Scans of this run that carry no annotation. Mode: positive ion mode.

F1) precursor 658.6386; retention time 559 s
640.6298 ... 100; 658.6450 ... 24; 360.3525 ... 14

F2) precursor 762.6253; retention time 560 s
465.3948 ... 100; 601.5167 ... 64; 463.3793 ... 55; 680.6213 ... 51; 491.4090 ... 40; 573.4911 ... 35; 545.4572 ... 32; 489.3943 ... 31; 575.5058 ... 30; 745.6300 ... 27; 517.4253 ... 27; 467.4081 ... 24; 547.4686 ... 19; 519.4428 ... 13; 184.0730 ... 9; 579.5204 ... 7; 493.4258 ... 6; 263.2371 ... 5; 727.6226 ... 5; 702.6042 ... 3; 261.2219 ... 3; 760.2396 ... 3

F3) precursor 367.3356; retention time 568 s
88.1123 ... 100; 367.3363 ... 55; 89.1158 ... 39; 322.3124 ... 3; 145.1007 ... 3; 159.1156 ... 3; 147.1166 ... 3; 133.1006 ... 2; 280.0944 ... 2

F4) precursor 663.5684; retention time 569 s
663.5628 ... 100; 369.3517 ... 83; 607.3975 ... 30; 295.2279 ... 28; 495.2660 ... 27; 551.3319 ... 25; 277.2183 ... 8; 439.2050 ... 7; 161.1340 ... 3; 383.1437 ... 2; 147.1163 ... 2; 257.2261 ... 2; 179.1453 ... 2; 135.1200 ... 2

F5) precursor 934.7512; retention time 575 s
934.7589 ... 100; 623.5047 ... 15; 625.5208 ... 12; 917.7297 ... 9; 613.4829 ... 2; 649.5162 ... 2; 339.2861 ... 2; 647.5073 ... 1; 88.1118 ... 1; 615.4955 ... 1; 621.4894 ... 1; 337.2734 ... 1; 599.4972 ... 1; 899.7322 ... 1

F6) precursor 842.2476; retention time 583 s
545.4547 ... 100; 599.5077 ... 59; 825.6976 ... 45; 571.4700 ... 30; 547.4648 ... 24; 602.5281 ... 18; 575.4989 ... 18; 601.5189 ... 16; 543.4446 ... 16; 496.4425 ... 13; 522.4494 ... 13; 573.4876 ... 12; 519.4410 ... 9; 544.4441 ... 8; 603.5291 ... 8; 597.4705 ... 8; 567.4396 ... 7; 784.6093 ... 6; 842.2402 ... 6; 576.5035 ... 6; 521.4608 ... 6; 568.4380 ... 6

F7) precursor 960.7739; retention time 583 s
649.5200 ... 100; 925.7948 ... 36; 943.7615 ... 24; 943.8113 ... 13; 943.8422 ... 12; 921.7177 ... 11; 615.4876 ... 10; 651.5446 ... 10; 892.7325 ... 9; 601.5239 ... 9; 59.0639 ... 8; 88.1127 ... 8; 339.2975 ... 7; 921.6911 ... 6; 943.7040 ... 6; 625.5217 ... 5; 943.7197 ... 5; 647.4930 ... 5; 925.6990 ... 4; 943.7341 ... 4; 900.5922 ... 4; 859.7395 ... 4

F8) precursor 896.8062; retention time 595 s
879.7362 ... 100; 599.4970 ... 82; 601.5106 ... 65; 598.4918 ... 58; 600.5074 ... 57; 597.4839 ... 33; 596.4755 ... 15; 861.7183 ... 13; 603.5256 ... 13; 602.5230 ... 12; 574.4891 ... 11; 575.4937 ... 10; 625.5098 ... 6; 893.8974 ... 5; 573.4853 ... 5; 624.5084 ... 4; 595.4730 ... 4; 337.2732 ... 4; 261.2216 ... 4; 338.2781 ... 4; 548.4769 ... 3; 549.4798 ... 3

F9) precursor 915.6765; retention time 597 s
915.6868 ... 100; 88.1128 ... 10; 602.5194 ... 10; 601.5215 ... 5; 604.5370 ... 4; 371.1027 ... 4; 355.0688 ... 4; 898.7590 ... 3; 603.5274 ... 2; 600.5128 ... 2; 445.1199 ... 2; 429.0904 ... 2; 849.6940 ... 2; 281.0507 ... 1; 599.5045 ... 1; 89.1158 ... 1; 341.0183 ... 1; 578.5245 ... 1; 372.0991 ... 1; 356.0710 ... 1; 297.0846 ... 1; 503.1044 ... 1

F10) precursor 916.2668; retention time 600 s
604.5392 ... 100; 603.5349 ... 49; 898.7579 ... 21; 605.5411 ... 21; 602.5245 ... 11; 899.7618 ... 10; 88.1128 ... 7; 616.5028 ... 6; 601.5176 ... 5; 916.2704 ... 3; 615.4997 ... 3

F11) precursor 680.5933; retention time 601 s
369.3503 ... 100; 663.4525 ... 63; 663.5713 ... 29; 607.3857 ... 17; 680.6031 ... 15; 551.3304 ... 10; 495.2682 ... 8; 295.2287 ... 5; 439.2005 ... 3

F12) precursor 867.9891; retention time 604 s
579.5275 ... 100; 580.5258 ... 73; 578.5211 ... 41; 88.1126 ... 38; 523.4703 ... 35; 850.7553 ... 29; 594.5139 ... 28; 607.5489 ... 21; 853.7306 ... 18; 563.7862 ... 18; 597.4766 ... 15; 564.7922 ... 14; 552.5023 ... 12; 595.4811 ... 11; 89.1178 ... 11; 799.6857 ... 10; 576.5143 ... 10; 799.6550 ... 10; 551.5004 ... 9; 612.8998 ... 8; 832.7047 ... 8; 799.7214 ... 8

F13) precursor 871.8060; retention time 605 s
854.7319 ... 100; 576.5060 ... 83; 598.4919 ... 75; 574.4908 ... 72; 575.5031 ... 62; 573.4880 ... 55; 597.4882 ... 50; 600.5064 ... 44; 572.4764 ... 29; 599.5042 ... 23; 836.7245 ... 21; 571.4736 ... 16; 261.2220 ... 14; 602.5234 ... 14; 578.5215 ... 9; 868.9803 ... 8; 313.2746 ... 8; 337.2747 ... 7; 262.2260 ... 7; 243.2116 ... 7; 601.5189 ... 6; 550.4922 ... 6

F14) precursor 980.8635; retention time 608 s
980.8602 ... 100; 102.1280 ... 18; 927.7972 ... 2; 963.8109 ... 1; 430.0902 ... 1; 977.7521 ... 1; 429.0873 ... 1; 221.0836 ... 1; 945.7905 ... 1; 945.8328 ... 1; 295.1085 ... 1; 503.0986 ... 1

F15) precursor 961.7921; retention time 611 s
961.7958 ... 100; 901.7116 ... 24; 879.7332 ... 11; 903.7271 ... 10; 926.7897 ... 5; 944.7848 ... 4; 943.8569 ... 4; 616.5237 ... 2; 633.6500 ... 2; 944.8267 ... 2; 662.5522 ... 2; 663.5069 ... 1; 88.1125 ... 1; 664.5551 ... 1; 903.7722 ... 1; 943.9095 ... 1; 601.5339 ... 1; 675.5332 ... 1; 632.6481 ... 1; 851.7188 ... 1; 59.0621 ... 1; 625.5240 ... 1

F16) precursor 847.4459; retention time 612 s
549.4872 ... 100; 573.4877 ... 83; 550.4899 ... 78; 574.4912 ... 75; 575.5029 ... 72; 576.5059 ... 68; 547.4722 ... 56; 602.5228 ... 53; 548.4754 ... 51; 601.5193 ... 47; 830.7332 ... 31; 551.5022 ... 8; 552.5082 ... 8; 578.5229 ... 8; 829.7291 ... 8; 812.7218 ... 7; 577.5181 ... 6; 263.2371 ... 6; 603.5348 ... 4; 845.0551 ... 4; 604.5383 ... 4; 313.2734 ... 3

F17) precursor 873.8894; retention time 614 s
856.7466 ... 100; 576.5049 ... 90; 600.5060 ... 77; 575.5015 ... 71; 599.5021 ... 58; 574.4907 ... 47; 602.5205 ... 43; 573.4875 ... 37; 601.5198 ... 36; 577.5184 ... 33; 578.5200 ... 32; 838.7380 ... 20; 263.2372 ... 11; 870.9904 ... 10; 261.2216 ... 7; 313.2741 ... 6; 264.2408 ... 6; 337.2740 ... 5; 604.5383 ... 5; 245.2269 ... 4; 550.4926 ... 4; 314.2783 ... 4

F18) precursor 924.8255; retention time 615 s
603.5284 ... 100; 907.7698 ... 98; 602.5256 ... 90; 625.5134 ... 55; 624.5082 ... 41; 627.5284 ... 40; 601.5206 ... 39; 604.5407 ... 37; 626.5231 ... 36; 605.5422 ... 36; 576.5085 ... 28; 577.5125 ... 25; 651.5282 ... 22; 650.5233 ... 15; 623.5026 ... 14; 575.5011 ... 12; 339.2883 ... 11; 287.2351 ... 9; 340.2922 ... 8; 921.8386 ... 8; 889.7534 ... 7; 288.2408 ... 6

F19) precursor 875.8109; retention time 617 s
577.5115 ... 100; 578.5163 ... 99; 858.7563 ... 97; 601.5110 ... 91; 576.5040 ... 88; 602.5150 ... 88; 575.4969 ... 59; 579.5249 ... 54; 600.5089 ... 45; 580.5286 ... 41; 574.4917 ... 26; 604.5297 ... 16; 603.5233 ... 16; 840.7433 ... 14; 599.5026 ... 9; 573.4844 ... 5; 872.9843 ... 5; 263.2315 ... 5; 262.2254 ... 5; 857.7553 ... 4; 261.2209 ... 4; 264.2406 ... 3

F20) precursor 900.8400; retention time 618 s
883.7677 ... 100; 601.5117 ... 86; 603.5256 ... 81; 602.5222 ... 78; 600.5070 ... 73; 605.5417 ... 36; 599.5034 ... 34; 604.5385 ... 33; 627.5280 ... 23; 577.5112 ... 17; 626.5238 ... 17; 576.5079 ... 17; 865.7585 ... 17; 575.5017 ... 9; 897.9183 ... 7; 625.5165 ... 5; 629.5424 ... 5; 263.2355 ... 5; 882.7671 ... 5; 339.2881 ... 4; 340.2921 ... 4; 628.5403 ... 4

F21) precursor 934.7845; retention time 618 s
916.8505 ... 100; 630.6185 ... 14; 589.5197 ... 12; 612.6157 ... 11; 614.6271 ... 10; 613.5250 ... 9; 917.7674 ... 8; 264.2665 ... 7; 852.7289 ... 7; 262.2534 ... 4; 637.5150 ... 4; 647.5135 ... 4; 649.5280 ... 3; 917.7306 ... 3; 632.6085 ... 2; 589.5433 ... 2; 899.7887 ... 2; 866.7310 ... 2; 899.7498 ... 2; 852.6827 ... 2

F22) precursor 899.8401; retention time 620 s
882.7631 ... 100; 600.5058 ... 76; 602.5211 ... 75; 604.5366 ... 57; 599.5027 ... 55; 601.5182 ... 53; 626.5225 ... 50; 576.5067 ... 37; 603.5347 ... 36; 578.5217 ... 28; 625.5191 ... 27; 575.5041 ... 24; 864.7534 ... 19; 577.5186 ... 17; 598.4910 ... 14; 628.5385 ... 11; 550.4912 ... 9; 339.2895 ... 8; 896.9205 ... 8; 261.2212 ... 7; 597.4880 ... 7; 549.4875 ... 6

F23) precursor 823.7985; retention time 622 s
550.4905 ... 100; 549.4874 ... 76; 578.5220 ... 75; 524.4749 ... 75; 523.4719 ... 60; 552.5068 ... 47; 577.5189 ... 45; 551.5027 ... 28; 806.7337 ... 7; 522.4604 ... 6; 821.1304 ... 4; 521.4572 ... 4; 606.5537 ... 4; 239.2366 ... 3; 265.2527 ... 2

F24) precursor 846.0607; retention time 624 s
573.4932 ... 100; 549.5000 ... 98; 758.5759 ... 88; 575.5137 ... 75; 548.4745 ... 56; 547.4635 ... 56; 551.5164 ... 47; 589.5970 ... 39; 828.7844 ... 34; 828.8129 ... 34; 184.0718 ... 32; 369.3450 ... 31; 265.2781 ... 26; 264.2762 ... 26

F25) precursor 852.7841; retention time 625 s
852.7850 ... 100; 578.5109 ... 25; 577.5079 ... 19; 579.5163 ... 19; 552.4977 ... 12; 553.5095 ... 11; 554.5093 ... 9; 551.4956 ... 7; 580.5308 ... 6; 555.5150 ... 5; 576.5036 ... 5; 581.5330 ... 4; 550.4860 ... 3; 606.5469 ... 2; 835.7581 ... 2; 605.5451 ... 2; 607.5348 ... 1; 575.5031 ... 1; 549.4780 ... 1; 850.0718 ... 1; 607.5673 ... 1

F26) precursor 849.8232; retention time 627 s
576.5077 ... 100; 552.5079 ... 62; 575.5043 ... 61; 551.5040 ... 37; 550.4926 ... 37; 578.5233 ... 34; 549.4885 ... 22; 577.5197 ... 16; 604.5403 ... 9; 832.7499 ... 5; 603.5352 ... 4; 548.4783 ... 3; 847.0637 ... 3; 313.2741 ... 3; 263.2365 ... 3; 547.4710 ... 2

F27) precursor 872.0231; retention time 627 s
575.5064 ... 100; 576.5124 ... 99; 599.5075 ... 78; 552.5077 ... 61; 549.4854 ... 47; 598.5038 ... 43; 578.5214 ... 43; 550.4957 ... 35; 577.5215 ... 33; 854.7159 ... 31; 855.7471 ... 26; 550.4711 ... 24; 574.4805 ... 23; 573.4993 ... 23; 574.5104 ... 21; 854.7552 ... 19; 573.4872 ... 18; 551.5001 ... 18; 551.5267 ... 16; 600.5292 ... 16; 784.6077 ... 14; 572.4888 ... 12

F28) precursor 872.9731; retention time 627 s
575.5034 ... 100; 599.5031 ... 77; 855.7477 ... 38; 573.4875 ... 32; 577.5216 ... 23; 601.5204 ... 22; 551.5013 ... 15; 837.7429 ... 5; 313.2752 ... 5; 603.5327 ... 3; 549.4862 ... 3; 261.2211 ... 2; 263.2394 ... 2

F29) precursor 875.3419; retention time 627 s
601.5182 ... 100; 577.5175 ... 94; 575.5028 ... 90; 602.5237 ... 35; 576.5074 ... 33; 578.5221 ... 31; 857.7626 ... 15; 603.5337 ... 13; 858.7642 ... 11; 263.2371 ... 6; 604.5382 ... 4; 313.2742 ... 3; 265.2523 ... 3; 339.2908 ... 3; 839.7516 ... 3; 573.4889 ... 3; 239.2374 ... 2

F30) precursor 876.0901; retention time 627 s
602.5219 ... 100; 578.5204 ... 86; 576.5056 ... 86; 601.5177 ... 66; 575.5020 ... 63; 577.5170 ... 62; 858.7634 ... 50; 604.5344 ... 26; 603.5381 ... 13; 840.7543 ... 10; 263.2369 ... 10; 873.0001 ... 8; 265.2525 ... 5; 313.2735 ... 5; 574.4925 ... 5; 339.2896 ... 4; 264.2408 ... 4; 552.5081 ... 3; 245.2268 ... 3; 239.2369 ... 3; 314.2778 ... 3; 340.2931 ... 3

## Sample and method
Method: positive mode QTOF
Run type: pooled QC
Title: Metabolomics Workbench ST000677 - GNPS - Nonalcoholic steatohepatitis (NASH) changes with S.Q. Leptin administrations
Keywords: Metabolomics Workbench, ST000677, MS analysis
Accession: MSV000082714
